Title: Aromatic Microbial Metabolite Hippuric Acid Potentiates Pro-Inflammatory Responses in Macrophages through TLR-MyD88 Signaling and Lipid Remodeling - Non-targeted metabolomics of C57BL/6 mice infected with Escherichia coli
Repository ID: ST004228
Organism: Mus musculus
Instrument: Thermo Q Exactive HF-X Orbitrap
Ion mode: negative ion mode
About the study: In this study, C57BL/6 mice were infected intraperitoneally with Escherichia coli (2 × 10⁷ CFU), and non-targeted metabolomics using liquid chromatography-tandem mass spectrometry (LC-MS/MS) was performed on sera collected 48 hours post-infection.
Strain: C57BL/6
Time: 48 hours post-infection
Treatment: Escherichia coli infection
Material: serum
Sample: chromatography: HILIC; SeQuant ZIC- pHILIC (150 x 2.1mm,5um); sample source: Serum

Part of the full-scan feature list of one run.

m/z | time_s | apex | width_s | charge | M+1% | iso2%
335.011 | 571 | 3.3e5 | 11 | - | - | -
246.006 | 571 | 3.1e5 | 9 | - | - | -
331.084 | 571 | 3.0e5 | 10 | - | - | -
156.030 | 572 | 1.5e6 | 6 | 1 | 6 | -
111.508 | 572 | 5.7e5 | 9 | - | - | -
409.174 | 572 | 2.6e5 | 8 | - | - | -
138.020 | 573 | 2.8e6 | 9 | - | - | -
143.035 | 573 | 1.7e6 | 7 | 1 | 7 | -
156.946 | 573 | 4.8e5 | 48 | - | - | -
357.104 | 573 | 4.5e5 | 14 | - | - | -
323.098 | 573 | 4.1e5 | 7 | - | - | -
372.130 | 573 | 2.3e5 | 9 | - | - | -
183.027 | 573 | 2.3e5 | 11 | - | - | -
334.947 | 573 | 2.3e5 | 9 | - | - | -
131.083 | 574 | 4.0e6 | 5 | - | - | -
174.957 | 574 | 2.3e6 | 17 | - | - | -
133.027 | 574 | 1.6e6 | 8 | - | - | -
248.984 | 574 | 1.1e6 | 9 | - | - | -
99.045 | 574 | 9.0e5 | 10 | - | - | -
326.961 | 574 | 6.9e5 | 9 | - | - | -
194.013 | 574 | 5.2e5 | 9 | - | - | -
333.059 | 574 | 4.9e5 | 8 | - | - | -
212.963 | 574 | 4.9e5 | 9 | - | - | -
343.020 | 574 | 3.7e5 | 7 | - | - | -
270.932 | 574 | 3.7e5 | 8 | - | - | -
101.024 | 575 | 3.8e6 | 11 | - | - | -
137.041 | 575 | 2.5e6 | 12 | - | - | -
143.108 | 575 | 2.0e6 | 14 | - | - | -
99.009 | 575 | 1.7e6 | 4 | - | - | -
89.024 | 575 | 1.1e6 | 13 | - | - | -
260.971 | 575 | 4.0e5 | 10 | - | - | -
205.960 | 575 | 3.6e5 | 12 | - | - | -
233.078 | 575 | 2.9e5 | 11 | - | - | -
154.999 | 575 | 2.4e5 | 8 | - | - | -
111.009 | 576 | 7.5e5 | 9 | - | - | -
323.029 | 576 | 6.1e5 | 8 | - | - | -
346.102 | 576 | 3.2e5 | 7 | - | - | -
161.050 | 576 | 2.5e5 | 12 | - | - | -
91.050 | 576 | 2.5e5 | 11 | - | - | -
203.067 | 578 | 7.0e5 | 7 | - | - | -
117.009 | 578 | 4.1e5 | 4 | - | - | -
349.184 | 578 | 4.0e5 | 8 | - | - | -
185.057 | 578 | 2.0e5 | 8 | - | - | -
168.991 | 579 | 1.6e6 | 3 | - | - | -
307.115 | 579 | 1.1e6 | 9 | 1 | 14 | -
175.025 | 579 | 4.1e5 | 10 | - | - | -
371.166 | 579 | 3.9e5 | 8 | - | - | -
274.105 | 579 | 2.4e5 | 10 | - | - | -
768.332 | 579 | 2.1e5 | 10 | 1 | 29 | -
99.009 | 580 | 3.4e6 | 8 | 1 | 4 | -
165.056 | 580 | 1.0e6 | 8 | 1 | 7 | -
648.201 | 580 | 7.2e5 | 13 | 1 | 27 | -
196.070 | 580 | 5.8e5 | 10 | - | - | -
181.051 | 581 | 2.0e6 | 7 | 1 | 9 | -
193.035 | 582 | 2.1e6 | 6 | - | - | -
324.946 | 582 | 7.0e5 | 10 | - | - | -
117.022 | 582 | 6.2e5 | 11 | - | - | -
91.055 | 582 | 4.4e5 | 9 | - | - | -
163.040 | 583 | 4.0e6 | 10 | 1 | 10 | -
103.040 | 583 | 2.8e6 | 4 | - | - | -
78.959 | 583 | 2.3e6 | 6 | - | - | -
116.929 | 583 | 2.0e6 | 7 | - | - | -
121.029 | 583 | 1.8e6 | 15 | - | - | -
395.039 | 583 | 5.3e5 | 7 | - | - | -
147.015 | 583 | 5.2e5 | 4 | - | - | -
216.945 | 583 | 4.5e5 | 11 | - | - | -
147.039 | 583 | 3.4e5 | 10 | - | - | -
117.028 | 583 | 3.1e5 | 11 | - | - | -
402.923 | 583 | 2.5e5 | 10 | - | - | -
328.981 | 584 | 3.9e6 | 12 | - | - | -
138.020 | 584 | 3.0e6 | 18 | - | - | -
85.029 | 584 | 2.3e6 | 10 | - | - | -
338.989 | 584 | 1.6e6 | 6 | - | - | -
246.968 | 584 | 1.5e6 | 10 | - | - | -
327.985 | 584 | 1.0e6 | 12 | - | - | -
406.958 | 584 | 9.7e5 | 12 | 1 | 17 | 10
174.052 | 584 | 7.7e5 | 9 | - | - | -
156.946 | 584 | 5.5e5 | 12 | - | - | -
339.010 | 584 | 4.3e5 | 8 | - | - | -
329.980 | 584 | 3.9e5 | 12 | - | - | -
484.936 | 584 | 2.7e5 | 11 | - | - | -
228.957 | 584 | 2.5e5 | 9 | - | - | -
346.893 | 584 | 2.1e5 | 7 | - | - | -
282.990 | 584 | 2.1e5 | 14 | - | - | -
317.028 | 585 | 3.3e6 | 7 | 1 | 12 | -
84.009 | 585 | 3.2e6 | 17 | - | - | -
230.997 | 585 | 2.0e6 | 11 | 1 | 7 | -
302.057 | 585 | 1.8e6 | 7 | 1 | 7 | 42
268.916 | 585 | 1.7e6 | 8 | 1 | 7 | -
606.075 | 585 | 7.9e5 | 9 | 1 | 19 | -
402.991 | 585 | 5.7e5 | 7 | - | - | -
431.006 | 585 | 5.3e5 | 7 | - | - | -
363.034 | 585 | 4.3e5 | 8 | - | - | -
340.974 | 585 | 4.3e5 | 7 | - | - | -
258.038 | 585 | 3.6e5 | 9 | - | - | -
275.032 | 585 | 3.6e5 | 9 | - | - | -
398.956 | 585 | 3.6e5 | 7 | - | - | -
325.014 | 585 | 2.9e5 | 7 | - | - | -
147.550 | 585 | 2.3e5 | 7 | - | - | -
146.512 | 585 | 2.2e5 | 7 | - | - | -
103.040 | 586 | 3.3e6 | 6 | 1 | 4 | -
251.004 | 586 | 1.9e6 | 14 | 1 | 6 | -
337.023 | 586 | 1.3e6 | 7 | 1 | 8 | 8
246.955 | 586 | 1.2e6 | 10 | 1 | 10 | -
250.007 | 586 | 6.5e5 | 12 | - | - | -
415.001 | 586 | 4.4e5 | 7 | - | - | -
317.049 | 586 | 4.2e5 | 7 | - | - | -
295.067 | 586 | 3.9e5 | 9 | - | - | -
405.962 | 586 | 2.6e5 | 11 | - | - | -
173.026 | 586 | 2.3e5 | 8 | - | - | -
107.050 | 586 | 2.0e5 | 14 | - | - | -
184.955 | 586 | 2.0e5 | 9 | - | - | -
359.979 | 586 | 2.0e5 | 7 | - | - | -
91.022 | 588 | 2.4e6 | 23 | - | - | -
147.033 | 588 | 1.5e6 | 7 | - | - | -
130.000 | 588 | 1.1e6 | 14 | - | - | -
147.044 | 588 | 6.1e5 | 10 | - | - | -
290.044 | 588 | 5.3e5 | 7 | - | - | -
147.036 | 588 | 4.1e5 | 9 | - | - | -
330.978 | 588 | 3.1e5 | 11 | - | - | -
259.022 | 588 | 2.9e5 | 9 | - | - | -
93.035 | 589 | 4.0e6 | 19 | - | - | -
243.028 | 589 | 2.3e6 | 5 | 1 | 6 | -
169.012 | 589 | 8.2e5 | 10 | - | - | -
349.059 | 589 | 5.3e5 | 9 | 1 | 13 | -
147.035 | 589 | 4.2e5 | 10 | - | - | -
222.008 | 589 | 3.6e5 | 9 | - | - | -
275.125 | 589 | 2.8e5 | 8 | - | - | -
334.033 | 589 | 2.2e5 | 9 | - | - | -
210.029 | 589 | 2.0e5 | 7 | - | - | -
150.031 | 590 | 1.3e6 | 3 | - | - | -
322.045 | 590 | 2.9e5 | 10 | - | - | -
240.018 | 591 | 7.9e5 | 9 | 1 | 10 | -
112.937 | 591 | 2.4e5 | 12 | - | - | -
194.906 | 592 | 3.9e6 | 48 | - | - | -
116.928 | 592 | 2.4e6 | 7 | - | - | -
247.031 | 592 | 2.1e6 | 6 | - | - | -
115.076 | 592 | 1.5e6 | 33 | - | - | -
235.948 | 592 | 2.5e5 | 9 | - | - | -
233.078 | 592 | 2.4e5 | 10 | - | - | -
117.929 | 592 | 2.1e5 | 29 | - | - | -
239.017 | 593 | 1.3e6 | 9 | - | - | -
105.038 | 593 | 1.3e6 | 5 | - | - | -
124.007 | 593 | 1.2e6 | 10 | - | - | -
272.883 | 593 | 1.0e6 | 47 | - | - | -
239.034 | 593 | 5.3e5 | 8 | - | - | -
467.092 | 593 | 3.8e5 | 8 | 1 | 21 | -
374.986 | 593 | 3.4e5 | 12 | - | - | -
260.999 | 593 | 2.0e5 | 12 | - | - | -
234.924 | 594 | 2.5e5 | 61 | - | - | -
210.008 | 596 | 7.4e5 | 10 | 1 | 5 | -
166.996 | 596 | 5.6e5 | 8 | - | - | -
166.018 | 596 | 3.8e5 | 11 | - | - | -
149.028 | 596 | 2.9e5 | 9 | - | - | -
318.980 | 596 | 2.5e5 | 7 | - | - | -
269.013 | 596 | 2.2e5 | 10 | - | - | -
105.038 | 597 | 1.5e6 | 3 | - | - | -
166.015 | 597 | 1.1e6 | 9 | 1 | 5 | -
195.906 | 597 | 5.6e5 | 39 | - | - | -
244.940 | 597 | 4.6e5 | 8 | - | - | -
122.025 | 597 | 3.6e5 | 10 | - | - | -
344.976 | 597 | 3.5e5 | 8 | - | - | -
350.861 | 597 | 2.1e5 | 12 | - | - | -
192.911 | 597 | 2.0e5 | 47 | - | - | -
229.012 | 598 | 2.7e6 | 10 | 1 | 5 | -
140.012 | 598 | 1.3e6 | 3 | - | - | -
399.046 | 598 | 2.6e5 | 9 | - | - | -
306.989 | 598 | 2.6e5 | 8 | - | - | -
260.089 | 598 | 2.1e5 | 10 | - | - | -
174.947 | 599 | 2.6e6 | 6 | - | - | -
252.924 | 599 | 8.1e5 | 5 | - | - | -
75.009 | 599 | 6.6e5 | 7 | - | - | -
377.120 | 599 | 6.3e5 | 7 | 1 | 13 | -
179.056 | 599 | 6.2e5 | 5 | - | - | -
234.914 | 599 | 6.0e5 | 5 | - | - | -
242.991 | 599 | 5.6e5 | 6 | - | - | -
170.997 | 599 | 4.3e5 | 26 | - | - | -
284.947 | 599 | 3.6e5 | 5 | - | - | -
254.913 | 600 | 4.1e6 | 6 | - | - | -
236.903 | 600 | 1.6e6 | 6 | - | - | -
421.066 | 600 | 1.5e6 | 8 | 1 | 12 | -
314.880 | 600 | 1.2e6 | 5 | - | - | -
274.872 | 600 | 7.4e5 | 5 | - | - | -
394.847 | 600 | 5.7e5 | 3 | - | - | -
326.989 | 600 | 5.2e5 | 10 | - | - | -
296.870 | 600 | 3.4e5 | 3 | - | - | -
314.019 | 600 | 2.9e5 | 9 | - | - | -
356.862 | 600 | 2.8e5 | 5 | - | - | -
314.890 | 600 | 2.3e5 | 5 | - | - | -
334.880 | 601 | 3.0e6 | 8 | - | - | -
140.012 | 601 | 2.7e6 | 9 | - | - | -
474.813 | 601 | 3.4e5 | 5 | - | - | -
182.997 | 601 | 3.0e5 | 11 | - | - | -
325.184 | 601 | 2.2e5 | 7 | - | - | -
352.890 | 601 | 2.1e5 | 5 | - | - | -
360.876 | 601 | 2.0e5 | 5 | - | - | -
216.928 | 602 | 1.5e6 | 36 | - | - | -
197.895 | 602 | 8.3e5 | 8 | - | - | -
178.884 | 602 | 6.0e5 | 10 | - | - | -
194.901 | 602 | 4.0e5 | 9 | - | - | -
510.859 | 602 | 3.5e5 | 18 | - | - | -
432.857 | 602 | 2.4e5 | 18 | - | - | -
84.009 | 603 | 3.3e6 | 18 | - | - | -
143.108 | 603 | 2.2e6 | 48 | - | - | -
101.061 | 603 | 1.3e6 | 37 | - | - | -
194.941 | 603 | 6.6e5 | 6 | - | - | -
177.040 | 603 | 6.3e5 | 9 | - | - | -
105.019 | 603 | 5.0e5 | 9 | - | - | -
237.989 | 603 | 4.1e5 | 11 | - | - | -
333.059 | 603 | 3.8e5 | 11 | - | - | -
652.757 | 603 | 3.8e5 | 16 | - | - | -
554.780 | 603 | 3.5e5 | 17 | - | - | -
370.911 | 603 | 3.0e5 | 20 | - | - | -
176.931 | 603 | 2.5e5 | 7 | - | - | -
300.909 | 605 | 2.0e5 | 8 | - | - | -
390.901 | 606 | 3.7e6 | 10 | - | - | -
610.801 | 606 | 2.0e6 | 12 | - | - | -
158.925 | 606 | 1.9e6 | 10 | - | - | -
272.934 | 606 | 5.5e5 | 42 | - | - | -
634.747 | 606 | 4.6e5 | 9 | - | - | -
205.035 | 606 | 2.9e5 | 9 | - | - | -
322.045 | 606 | 2.2e5 | 7 | - | - | -
97.248 | 606 | 2.0e5 | 18 | - | - | -
73.232 | 606 | 2.0e5 | 11 | - | - | -
316.869 | 607 | 1.3e6 | 12 | - | - | -
488.878 | 607 | 1.2e6 | 10 | - | - | -
398.886 | 607 | 8.9e5 | 10 | - | - | -
298.858 | 607 | 5.2e5 | 12 | - | - | -
586.855 | 607 | 4.4e5 | 9 | - | - | -
80.963 | 607 | 3.7e5 | 10 | - | - | -
277.033 | 607 | 3.1e5 | 6 | - | - | -
86.975 | 607 | 3.1e5 | 11 | - | - | -
202.932 | 607 | 2.9e5 | 10 | - | - | -
732.724 | 607 | 2.1e5 | 10 | - | - | -
308.058 | 608 | 4.5e5 | 46 | - | - | -
496.864 | 608 | 3.7e5 | 7 | - | - | -
397.890 | 608 | 2.6e5 | 9 | - | - | -
157.014 | 608 | 2.4e5 | 11 | - | - | -
198.918 | 609 | 2.6e5 | 42 | - | - | -
203.067 | 609 | 2.5e5 | 10 | - | - | -
93.035 | 610 | 4.2e6 | 8 | - | - | -
89.024 | 610 | 3.2e6 | 6 | - | - | -
157.123 | 610 | 2.2e6 | 56 | - | - | -
133.026 | 610 | 5.8e5 | 5 | - | - | -
394.856 | 610 | 4.9e5 | 23 | - | - | -
133.022 | 610 | 4.3e5 | 9 | - | - | -
72.993 | 610 | 3.6e5 | 3 | - | - | -
199.969 | 610 | 3.0e5 | 12 | - | - | -
412.870 | 610 | 2.6e5 | 24 | - | - | -
266.968 | 610 | 2.0e5 | 10 | - | - | -
87.045 | 611 | 9.8e5 | 18 | - | - | -
412.882 | 611 | 9.3e5 | 23 | - | - | -
239.997 | 611 | 6.0e5 | 11 | - | - | -
580.973 | 611 | 4.9e5 | 10 | - | - | -
534.806 | 611 | 3.4e5 | 18 | - | - | -
523.058 | 611 | 2.6e5 | 11 | - | - | -
608.837 | 611 | 2.1e5 | 16 | - | - | -
84.009 | 612 | 3.0e6 | 10 | - | - | -
425.081 | 612 | 2.6e6 | 12 | 1 | 15 | 12
481.001 | 612 | 2.1e6 | 12 | 1 | 14 | 47
238.977 | 612 | 1.2e6 | 9 | - | - | -
133.027 | 612 | 1.1e6 | 6 | - | - | -
578.978 | 612 | 9.5e5 | 11 | - | - | -
133.010 | 612 | 6.3e5 | 11 | - | - | -
72.993 | 612 | 3.8e5 | 8 | - | - | -
240.994 | 612 | 3.5e5 | 11 | - | - | -
133.042 | 612 | 3.1e5 | 8 | - | - | -
132.999 | 612 | 2.8e5 | 6 | - | - | -
478.922 | 612 | 2.2e5 | 9 | - | - | -
230.991 | 614 | 2.9e6 | 10 | - | - | -
274.025 | 614 | 1.5e6 | 8 | - | - | -
133.462 | 614 | 4.8e5 | 9 | - | - | -
132.569 | 614 | 4.7e5 | 9 | - | - | -
237.981 | 614 | 3.7e5 | 8 | - | - | -
246.992 | 614 | 3.7e5 | 12 | - | - | -
446.820 | 614 | 2.4e5 | 23 | - | - | -
89.024 | 615 | 3.7e6 | 7 | - | - | -
71.014 | 615 | 1.1e6 | 11 | - | - | -
260.026 | 615 | 2.8e5 | 17 | - | - | -
267.036 | 615 | 2.4e5 | 8 | - | - | -
308.992 | 615 | 2.0e5 | 9 | - | - | -
93.035 | 616 | 3.9e6 | 10 | - | - | -
91.022 | 616 | 2.3e6 | 17 | - | - | -
207.015 | 616 | 1.4e6 | 3 | - | - | -
328.974 | 616 | 3.8e5 | 11 | - | - | -
445.053 | 616 | 2.4e5 | 8 | - | - | -
314.906 | 617 | 1.2e6 | 36 | - | - | -
232.000 | 617 | 7.7e5 | 11 | - | - | -
436.828 | 617 | 5.4e5 | 24 | - | - | -
348.026 | 617 | 3.1e5 | 9 | - | - | -
349.022 | 619 | 1.2e6 | 8 | 1 | 11 | -
84.009 | 620 | 3.3e6 | 5 | - | - | -
91.022 | 620 | 2.2e6 | 18 | - | - | -
151.040 | 620 | 4.3e5 | 18 | - | - | -
232.993 | 620 | 3.7e5 | 12 | - | - | -
423.023 | 622 | 2.8e6 | 8 | 1 | 11 | 3
439.019 | 622 | 1.3e6 | 8 | 1 | 15 | 4
422.026 | 622 | 6.6e5 | 8 | 1 | 12 | 47
304.992 | 622 | 6.4e5 | 11 | - | - | -
426.914 | 622 | 3.7e5 | 12 | - | - | -
274.141 | 622 | 3.6e5 | 11 | - | - | -
312.978 | 622 | 2.4e5 | 12 | - | - | -
93.035 | 623 | 3.6e6 | 5 | - | - | -
415.037 | 623 | 3.9e5 | 9 | - | - | -
259.022 | 624 | 4.2e6 | 18 | - | - | -
176.936 | 624 | 3.3e6 | 11 | - | - | -
289.033 | 624 | 1.4e6 | 9 | - | - | -
357.000 | 624 | 8.0e5 | 19 | - | - | -
75.009 | 624 | 7.6e5 | 32 | - | - | -
351.057 | 624 | 3.1e5 | 10 | - | - | -
378.981 | 624 | 2.2e5 | 9 | - | - | -
387.010 | 624 | 2.2e5 | 10 | - | - | -
328.937 | 625 | 8.8e5 | 12 | 1 | 6 | -
306.940 | 625 | 4.5e5 | 19 | 1 | 14 | -
346.948 | 625 | 4.2e5 | 19 | - | - | -
390.955 | 625 | 2.7e5 | 19 | - | - | -
426.065 | 626 | 3.6e5 | 9 | - | - | -
124.007 | 626 | 2.2e5 | 10 | - | - | -
80.965 | 626 | 2.2e5 | 44 | - | - | -
152.986 | 627 | 2.2e6 | 9 | 1 | 3 | 4
182.997 | 627 | 2.3e5 | 10 | - | - | -
93.035 | 628 | 3.8e6 | 7 | - | - | -
84.009 | 628 | 3.1e6 | 8 | - | - | -
138.020 | 628 | 2.9e6 | 10 | - | - | -
115.076 | 628 | 1.4e6 | 10 | - | - | -
565.049 | 628 | 1.3e6 | 9 | 1 | 17 | 7
236.903 | 628 | 1.1e6 | 26 | - | - | -
394.847 | 628 | 4.4e5 | 19 | - | - | -
356.862 | 628 | 3.3e5 | 26 | - | - | -
304.982 | 628 | 3.1e5 | 17 | - | - | -
223.046 | 628 | 2.8e5 | 8 | - | - | -
296.870 | 628 | 2.8e5 | 19 | - | - | -
454.839 | 628 | 2.4e5 | 24 | - | - | -
116.928 | 629 | 1.5e6 | 9 | - | - | -
101.061 | 629 | 1.3e6 | 21 | - | - | -
87.045 | 629 | 8.9e5 | 8 | - | - | -
96.961 | 631 | 4.9e5 | 5 | - | - | -
170.997 | 631 | 4.5e5 | 39 | - | - | -
84.009 | 632 | 3.5e6 | 10 | - | - | -
178.884 | 632 | 5.7e5 | 24 | - | - | -
194.901 | 632 | 3.4e5 | 23 | - | - | -
354.839 | 632 | 2.9e5 | 15 | 1 | 22 | -
254.913 | 633 | 3.2e6 | 18 | - | - | -
197.895 | 633 | 7.0e5 | 23 | - | - | -
174.947 | 634 | 2.2e6 | 6 | - | - | -
274.873 | 634 | 1.6e6 | 22 | - | - | -
314.880 | 634 | 1.1e6 | 17 | - | - | -
75.009 | 634 | 6.5e5 | 25 | - | - | -
352.890 | 634 | 2.2e5 | 19 | - | - | -
374.847 | 634 | 2.0e5 | 19 | - | - | -
194.906 | 635 | 3.6e6 | 10 | - | - | -
175.036 | 635 | 2.2e6 | 6 | 1 | 5 | -
116.929 | 635 | 2.2e6 | 6 | - | - | -
132.030 | 635 | 9.7e5 | 8 | - | - | -
352.850 | 635 | 3.5e5 | 19 | - | - | -
362.051 | 635 | 2.9e5 | 8 | - | - | -
336.888 | 635 | 2.0e5 | 24 | - | - | -
117.929 | 636 | 2.2e5 | 32 | - | - | -
275.872 | 636 | 2.2e5 | 23 | - | - | -
93.035 | 637 | 3.6e6 | 19 | - | - | -
115.076 | 637 | 1.4e6 | 7 | - | - | -
330.902 | 637 | 2.3e5 | 11 | - | - | -
118.951 | 637 | 2.0e5 | 44 | - | - | -
194.906 | 639 | 4.1e6 | 17 | - | - | -
219.176 | 639 | 4.1e6 | 7 | - | - | -
138.020 | 639 | 2.8e6 | 9 | - | - | -
116.929 | 639 | 2.4e6 | 7 | - | - | -
87.045 | 639 | 9.1e5 | 11 | - | - | -
252.925 | 639 | 7.4e5 | 21 | - | - | -
234.914 | 639 | 5.5e5 | 21 | - | - | -
195.906 | 639 | 5.1e5 | 26 | - | - | -
314.890 | 639 | 4.2e5 | 31 | - | - | -
312.891 | 639 | 3.2e5 | 19 | 1 | 16 | -
78.959 | 640 | 3.9e6 | 3 | - | - | -
96.961 | 640 | 6.5e5 | 5 | - | - | -
272.883 | 640 | 5.7e5 | 24 | - | - | -
209.030 | 643 | 2.5e6 | 14 | 1 | 6 | -
357.000 | 643 | 1.6e6 | 9 | 1 | 6 | -
191.020 | 643 | 1.5e6 | 9 | - | - | -
358.948 | 643 | 5.6e5 | 9 | 1 | 12 | -
558.065 | 643 | 4.7e5 | 16 | 1 | 20 | -
329.052 | 643 | 2.4e5 | 9 | - | - | -
280.050 | 643 | 2.0e5 | 9 | - | - | -
165.041 | 644 | 8.8e5 | 6 | - | - | -
519.053 | 644 | 6.4e5 | 7 | 1 | 15 | -
416.967 | 644 | 5.4e5 | 10 | - | - | -
378.982 | 644 | 5.2e5 | 10 | 1 | 10 | -
337.000 | 644 | 4.4e5 | 9 | - | - | -
241.058 | 644 | 4.4e5 | 9 | - | - | -
434.987 | 644 | 3.8e5 | 9 | - | - | -
275.089 | 644 | 2.8e5 | 8 | - | - | -
199.001 | 644 | 2.0e5 | 8 | - | - | -
156.946 | 645 | 1.4e6 | 49 | - | - | -
445.016 | 645 | 5.8e5 | 7 | 1 | 12 | -
116.929 | 647 | 2.5e6 | 13 | - | - | -
393.008 | 647 | 7.8e5 | 9 | 1 | 9 | -
96.960 | 647 | 7.7e5 | 13 | - | - | -
203.104 | 647 | 7.2e5 | 9 | 1 | 8 | -
342.930 | 647 | 4.8e5 | 8 | - | - | -
172.958 | 647 | 3.4e5 | 27 | - | - | -
